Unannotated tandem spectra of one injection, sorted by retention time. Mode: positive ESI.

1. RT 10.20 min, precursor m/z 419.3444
dominant (over 50%): 137.059 177.090
intermediate (10 to 50%): 138.064 163.075 191.106
minor (up to 10%): 109.063 121.065 136.051 149.095 161.132 178.094 192.108 255.212 273.219 400.332

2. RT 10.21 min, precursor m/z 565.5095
dominant (over 50%): 247.239 265.252
intermediate (10 to 50%): 109.100 121.098 123.114 135.115 139.110 149.132 153.127 163.149 177.163 181.158 191.177 266.255
minor (up to 10%): 95.083 97.065 97.101 107.084 111.080 111.115 125.094 151.148 165.162 195.173 205.194 248.243 283.255 529.495

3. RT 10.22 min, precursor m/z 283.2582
dominant (over 50%): 93.067 95.084 107.084 109.100 121.099 135.117
intermediate (10 to 50%): 91.053 97.062 97.096 105.068 111.080 111.117 123.114 125.094 136.115 137.134 139.111 149.131 153.124 163.147 167.141 177.166
minor (up to 10%): 79.053 83.075 85.100 122.106 191.182 205.195

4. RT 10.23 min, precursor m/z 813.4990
dominant (over 50%): 184.072 519.292 535.291
intermediate (10 to 50%): 137.054 259.201 520.303 536.299 811.509
minor (up to 10%): 109.064 131.087 149.129 151.073 161.131 185.074 186.083 189.161 214.203 219.144 241.071 243.084 317.204 333.237 335.252 357.270 413.209 810.517 811.457

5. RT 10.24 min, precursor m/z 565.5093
dominant (over 50%): 247.242 265.252
intermediate (10 to 50%): 95.082 97.100 107.085 111.115 121.099 125.093 135.115 139.111 149.131 153.128 163.147 167.141 177.162 191.179 195.174 248.244 266.256
minor (up to 10%): 93.068 109.100 111.079 123.115 151.146 181.158 205.194 284.291 529.496

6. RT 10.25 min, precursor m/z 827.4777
dominant (over 50%): 519.288 549.267
intermediate (10 to 50%): 145.093 184.072 206.046 243.082 305.977 331.189 333.206 336.246 339.275 425.343 427.145 497.239 515.312 520.292 521.307 550.277 551.283 567.562 571.472 809.477 824.442 824.519 825.349 825.501
minor (up to 10%): 269.097 646.515

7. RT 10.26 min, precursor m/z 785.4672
dominant (over 50%): 184.072
intermediate (10 to 50%): 381.295 491.261 492.266 535.292 783.477
minor (up to 10%): 146.981 147.120 185.077 243.081 307.227 314.278 317.206 485.360 493.269 519.288 536.275 782.522 782.584

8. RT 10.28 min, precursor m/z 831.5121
dominant (over 50%): 831.521
intermediate (10 to 50%): 184.072 828.482 829.497
minor (up to 10%): 120.087 135.080 223.098 269.170 277.191 329.170 333.204 361.265 407.237 439.201 519.288 520.298 521.294 529.248 602.957 827.501 829.430

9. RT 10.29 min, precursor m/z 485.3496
dominant (over 50%): 483.348
intermediate (10 to 50%): 135.109 137.054 192.062 203.063 205.089 205.125 209.090 210.066 211.066 228.233 284.261 320.259 321.210 325.129 341.169 364.021 482.371

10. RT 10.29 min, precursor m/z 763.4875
dominant (over 50%): 184.074 307.226
intermediate (10 to 50%): 109.101 161.131 185.074 186.075 259.203 308.234 351.252 583.441
minor (up to 10%): 95.084 109.060 135.113 147.115 149.129 175.107 203.176 260.210 263.196 275.194 277.215 278.220 335.258 352.250 520.403 584.436 760.554 761.511

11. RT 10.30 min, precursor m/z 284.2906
dominant (over 50%): 95.084 115.964 121.099 135.114 149.130
intermediate (10 to 50%): 88.074 91.053 93.067 97.065 102.090 107.086 109.099 111.073 122.106 158.158 163.153 177.162 191.178 205.196 209.191 210.885 217.873 228.885 229.889 230.864 233.895 235.890 247.237

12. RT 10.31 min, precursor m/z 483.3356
dominant (over 50%): 483.342
intermediate (10 to 50%): 481.360
minor (up to 10%): 163.003 189.109 203.066 209.087 228.238 231.895 255.232 274.928 283.258 315.082 327.152 440.248 481.315

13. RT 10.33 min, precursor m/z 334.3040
dominant (over 50%): 334.308
intermediate (10 to 50%): 151.112 154.123
minor (up to 10%): 91.052 93.067 95.050 95.083 98.056 107.047 107.084 109.100 110.059 112.073 120.078 121.097 135.117 140.105 147.111 149.132 166.120 168.138 182.151 182.189 191.176 194.149 196.169 219.217 278.249

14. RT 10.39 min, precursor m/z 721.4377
dominant (over 50%): 184.071 465.212 497.310
intermediate (10 to 50%): 134.979 135.073 137.059 149.133 193.056 237.101 248.122 258.957 271.081 313.269 341.161 359.175 466.210 497.226 498.308 499.320 542.498 552.507 560.304 666.460 701.484 718.494 718.574 719.474 719.541

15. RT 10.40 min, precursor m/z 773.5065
dominant (over 50%): 259.205 335.259 611.466
intermediate (10 to 50%): 105.066 109.099 131.083 135.117 147.114 149.133 159.117 161.131 175.148 184.072 231.209 241.194 243.212 260.210 261.220 333.243 334.247 336.265 593.459 612.470 613.472 771.503
minor (up to 10%): 133.100 367.230 660.497

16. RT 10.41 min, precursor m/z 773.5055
dominant (over 50%): 259.205 333.240 335.256 611.465
intermediate (10 to 50%): 109.100 121.100 133.099 135.115 147.115 157.100 161.132 171.117 173.131 184.070 185.131 241.194 260.209 261.221 315.231 334.244 336.250 593.455 594.457 612.469 613.474 773.513
minor (up to 10%): 231.210 257.189

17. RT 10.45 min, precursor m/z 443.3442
dominant (over 50%): 165.091
intermediate (10 to 50%): 164.083 203.105 205.119
minor (up to 10%): 109.101 123.040 132.091 135.117 145.100 151.103 159.115 163.118 177.092 179.114 189.093 189.128 203.145 217.120 219.133 339.224 359.261

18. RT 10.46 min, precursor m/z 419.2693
dominant (over 50%): 255.210
intermediate (10 to 50%): 145.100 147.117 159.119 161.133 169.086 173.132 256.214 273.221 274.226
minor (up to 10%): 103.051 105.068 109.100 121.099 131.000 131.088 137.128 162.137 163.111 163.147 171.118 187.148 195.104 199.144 213.174 255.153 417.334 419.275

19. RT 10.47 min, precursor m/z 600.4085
dominant (over 50%): 221.153
intermediate (10 to 50%): 145.100 147.080 157.101 165.090 181.119 203.142 247.168 340.235 352.240 440.293
minor (up to 10%): 119.084 159.115 163.111 197.133 207.137 209.134 222.153 274.190 287.197 299.200 312.207 325.218 326.222 327.236 366.250 427.276 520.349

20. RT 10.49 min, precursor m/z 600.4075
dominant (over 50%): 165.090 221.153
intermediate (10 to 50%): 157.100 161.131 181.122 203.142 222.157 247.169 287.200 299.200 340.239 352.238 440.290
minor (up to 10%): 119.085 145.100 147.079 151.074 159.116 163.112 171.116 183.114 185.130 207.136 211.147 234.161 313.214 325.216 427.282

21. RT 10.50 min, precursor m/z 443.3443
dominant (over 50%): 165.091
intermediate (10 to 50%): 119.083 137.096 149.097 166.096 175.111 177.089 187.110 205.121
minor (up to 10%): 95.051 109.098 133.103 135.077 137.058 150.100 153.091 159.115 161.135 163.146 189.092 189.125 190.132 193.083 203.108 206.125 253.192 415.314 443.346

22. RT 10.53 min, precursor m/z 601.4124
dominant (over 50%): 165.090 221.153
intermediate (10 to 50%): 145.100 147.079 157.101 159.116 163.111 181.121 183.116 203.142 222.157 247.169 287.200 299.200 340.239 352.238 440.290
minor (up to 10%): 119.083 133.100 151.075 166.094 171.116 185.131 207.138 211.149 313.214 325.215 427.284

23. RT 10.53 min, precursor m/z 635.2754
dominant (over 50%): 575.264
intermediate (10 to 50%): 475.214 547.265 576.265 607.289
minor (up to 10%): 164.119 221.150 447.216 453.259 473.199 474.199 487.213 501.229 519.242 529.228 548.266 575.189 577.269 579.263 589.253 603.262 608.283 633.445

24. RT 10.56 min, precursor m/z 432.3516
dominant (over 50%): 151.074 414.348
intermediate (10 to 50%): 150.066 152.079 191.106 415.352
minor (up to 10%): 123.077 164.081 175.075 177.090 189.089 192.107 205.118 416.362

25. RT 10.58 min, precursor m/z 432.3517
dominant (over 50%): 151.074 414.348
intermediate (10 to 50%): 150.066 152.079 191.106 415.351
minor (up to 10%): 164.081 175.075 189.090 192.110 205.120

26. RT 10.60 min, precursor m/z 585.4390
dominant (over 50%): 109.100 119.084 121.099 133.099 135.116 145.099 157.100 159.116 173.134
intermediate (10 to 50%): 105.067 147.116 149.130 161.131 171.116 175.146 187.146 197.131 199.146 209.132 213.161 215.178 221.151 259.208 261.221 307.225 335.258 493.408 567.438

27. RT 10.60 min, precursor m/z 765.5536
dominant (over 50%): 355.263 357.278
intermediate (10 to 50%): 309.257 337.252 356.266 358.281 373.275 729.543
minor (up to 10%): 163.147 184.072 195.138 215.181 221.152 245.153 261.184 275.198 310.259 338.254 339.266 374.276 730.553

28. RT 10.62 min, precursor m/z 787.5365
dominant (over 50%): 184.072
intermediate (10 to 50%): 524.501
minor (up to 10%): 173.046 223.090 291.190 313.287 358.276 395.254 396.259 415.276 525.510 784.588 785.485

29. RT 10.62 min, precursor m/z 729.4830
dominant (over 50%): 184.071 357.282
intermediate (10 to 50%): 358.280
minor (up to 10%): 107.085 117.066 135.117 137.055 147.114 149.134 151.073 159.114 161.132 163.151 175.145 177.133 183.116 185.079 215.172 235.124 247.167 249.188 261.223 262.193 275.196 310.269 335.262 339.269 729.482

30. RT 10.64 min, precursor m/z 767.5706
dominant (over 50%): 357.278
intermediate (10 to 50%): 309.260 355.263 356.267 358.281
minor (up to 10%): 149.130 184.074 215.180 221.150 245.153 275.203 337.252 338.255 339.268 373.273 374.279 729.545 730.545

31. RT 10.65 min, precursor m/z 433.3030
dominant (over 50%): 151.075
intermediate (10 to 50%): 150.067 151.113 152.077 191.106 414.346 415.352
minor (up to 10%): 91.052 105.072 107.086 122.073 123.074 125.098 133.102 143.077 149.098 159.116 173.133 175.072 177.090 179.091 183.116 185.135 194.108 195.112 197.115 205.119 209.132

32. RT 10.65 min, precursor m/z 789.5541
dominant (over 50%): 184.073 787.548 789.563
intermediate (10 to 50%): 185.076 335.258 397.275
minor (up to 10%): 109.028 186.080 211.093 395.257 415.284 446.293 481.244 523.226 526.503 623.405 786.494 787.325 787.402

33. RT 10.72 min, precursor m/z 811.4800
dominant (over 50%): 184.071
intermediate (10 to 50%): 315.198 357.277 519.292 533.275
minor (up to 10%): 93.069 127.038 237.741 242.204 251.125 261.218 271.204 335.257 349.238 363.253 381.318 383.289 399.328 400.341 497.323 520.288 534.270 773.607 774.599 808.511 809.533

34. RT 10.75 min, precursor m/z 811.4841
dominant (over 50%): 811.496
intermediate (10 to 50%): 184.074 519.294 533.274
minor (up to 10%): 131.085 135.117 185.044 185.073 219.172 221.154 243.080 255.212 315.194 316.196 335.256 336.259 357.279 381.313 399.330 497.303 520.293 521.298 534.274 685.503 774.607 775.618 808.520 809.528

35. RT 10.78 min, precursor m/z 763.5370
dominant (over 50%): 184.072
intermediate (10 to 50%): 185.075 186.075 355.261 356.263 357.275 373.272
minor (up to 10%): 119.069 133.095 135.117 195.135 229.158 247.167 249.182 309.256 310.262 319.210 319.237 335.260 337.256 339.268 583.427

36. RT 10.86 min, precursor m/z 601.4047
dominant (over 50%): 165.090 221.153
intermediate (10 to 50%): 119.084 133.100 145.100 147.079 157.101 159.117 181.120 203.143 207.136 222.158 234.160 247.168 287.200 299.198 325.217 340.241 352.238 440.292
minor (up to 10%): 105.067 121.100 161.131 163.111 171.116 189.127 197.131 313.217

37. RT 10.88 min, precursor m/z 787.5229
dominant (over 50%): 184.072
intermediate (10 to 50%): 275.203 335.261 524.502 609.447
minor (up to 10%): 133.098 149.094 173.134 185.076 336.262 349.235 413.276 525.502 784.571

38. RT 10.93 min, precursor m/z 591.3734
dominant (over 50%): 206.063 470.346
intermediate (10 to 50%): 142.937 204.048 205.048 207.063 307.074 471.346
minor (up to 10%): 95.080 128.051 138.059 145.100 153.090 173.126 193.089 196.126 200.921 213.163 218.062 222.055 254.117 308.076 321.094 472.347 498.344 573.383 575.374 589.421

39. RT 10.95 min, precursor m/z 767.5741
dominant (over 50%): 184.073 357.277
intermediate (10 to 50%): 247.167 339.264 358.284
minor (up to 10%): 111.062 149.131 151.151 161.130 175.150 177.128 181.122 193.123 195.137 221.157 248.171 261.180 275.200 299.254 313.274 321.251 340.278 355.262 356.274 357.217 358.249 373.276 437.187

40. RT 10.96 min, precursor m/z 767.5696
dominant (over 50%): 357.279
intermediate (10 to 50%): 184.073 358.281
minor (up to 10%): 135.116 175.151 195.130 215.183 221.150 243.212 247.175 261.183 275.196 313.269 321.263 339.271 355.261 359.292 375.299

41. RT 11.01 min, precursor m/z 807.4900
dominant (over 50%): 184.073
intermediate (10 to 50%): 180.103 185.076
minor (up to 10%): 104.102 148.003 149.131 301.154 302.161 335.255 439.206 462.209 497.307 551.281 552.293

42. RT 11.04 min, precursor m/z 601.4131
dominant (over 50%): 165.091 221.153
intermediate (10 to 50%): 119.084 121.099 135.079 145.100 151.074 159.116 163.113 181.121 203.141 207.139 222.156 234.161 247.167 299.199 340.239 352.233 440.292
minor (up to 10%): 147.080 157.103 171.117 185.135 287.197 312.206 313.209 341.246 520.360

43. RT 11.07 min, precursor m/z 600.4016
dominant (over 50%): 165.090 221.154
intermediate (10 to 50%): 105.067 133.099 135.117 137.094 145.100 157.100 159.116 163.113 171.116 181.121 183.116 185.130 187.147 203.143 207.140 222.157 223.149 247.169 274.193 299.196 313.215 325.213 340.239 352.241 365.243 440.292

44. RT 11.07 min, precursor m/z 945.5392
dominant (over 50%): 184.077 264.836 267.182 569.278 681.354

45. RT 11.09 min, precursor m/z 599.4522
dominant (over 50%): 165.090 221.152
intermediate (10 to 50%): 93.070 105.069 121.098 123.080 131.084 133.100 145.101 151.074 157.099 159.117 160.088 173.131 181.121 197.132 203.141 207.138 209.132 234.163 287.198 299.196 300.205 313.221 340.235 365.249 440.302 520.367

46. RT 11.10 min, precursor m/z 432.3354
dominant (over 50%): 120.079
intermediate (10 to 50%): 151.075 166.085
minor (up to 10%): 120.042 121.103 133.104 135.076 143.086 163.107 165.088 180.083 183.119 185.131 256.162

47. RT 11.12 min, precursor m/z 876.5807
dominant (over 50%): 262.252
intermediate (10 to 50%): 263.256 516.477 517.505 534.485 535.489
minor (up to 10%): 233.223 245.225 250.257 264.253 272.258 283.009 283.995 284.027 305.983 341.105 504.483 505.473 517.458 518.482 519.527 697.549

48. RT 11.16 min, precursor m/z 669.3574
dominant (over 50%): 306.280
intermediate (10 to 50%): 286.023 307.280 318.049
minor (up to 10%): 123.079 231.112 288.023 289.036 320.047 346.084 348.081 364.095 366.092 407.140 496.469 622.029 623.034 667.440

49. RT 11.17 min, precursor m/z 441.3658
dominant (over 50%): 149.093 177.163 189.163 235.166 287.235
intermediate (10 to 50%): 95.929 109.098 111.115 122.072 133.097 135.109 137.053 137.087 139.038 150.094 161.129 163.146 165.126 173.128 175.106 175.152 177.125 203.185 205.187 215.184 227.184 251.129 423.361

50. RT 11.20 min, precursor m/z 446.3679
dominant (over 50%): 165.090
intermediate (10 to 50%): 149.096 164.083 166.095 191.104 203.107 205.121 428.362 429.367
minor (up to 10%): 109.096 136.085 137.094 150.105 162.065 163.113 175.106 177.089 179.102 185.129 187.107 189.090 189.129 199.109 217.120 219.135 230.128 317.218 430.374

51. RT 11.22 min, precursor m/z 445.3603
dominant (over 50%): 165.090
intermediate (10 to 50%): 164.083 205.122 428.365 429.370
minor (up to 10%): 137.095 149.096 163.110 166.092 175.112 177.090 189.090 191.107 203.106 219.138 231.138

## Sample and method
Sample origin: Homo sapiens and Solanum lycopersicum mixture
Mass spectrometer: maXis
Run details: serum percent: 0; extract: 70/30 methanol/water, SPE Oasis HLB; material: mixture of human serum (NIST SRM 1950), human fecal extracts and tomato seedling extract
Study: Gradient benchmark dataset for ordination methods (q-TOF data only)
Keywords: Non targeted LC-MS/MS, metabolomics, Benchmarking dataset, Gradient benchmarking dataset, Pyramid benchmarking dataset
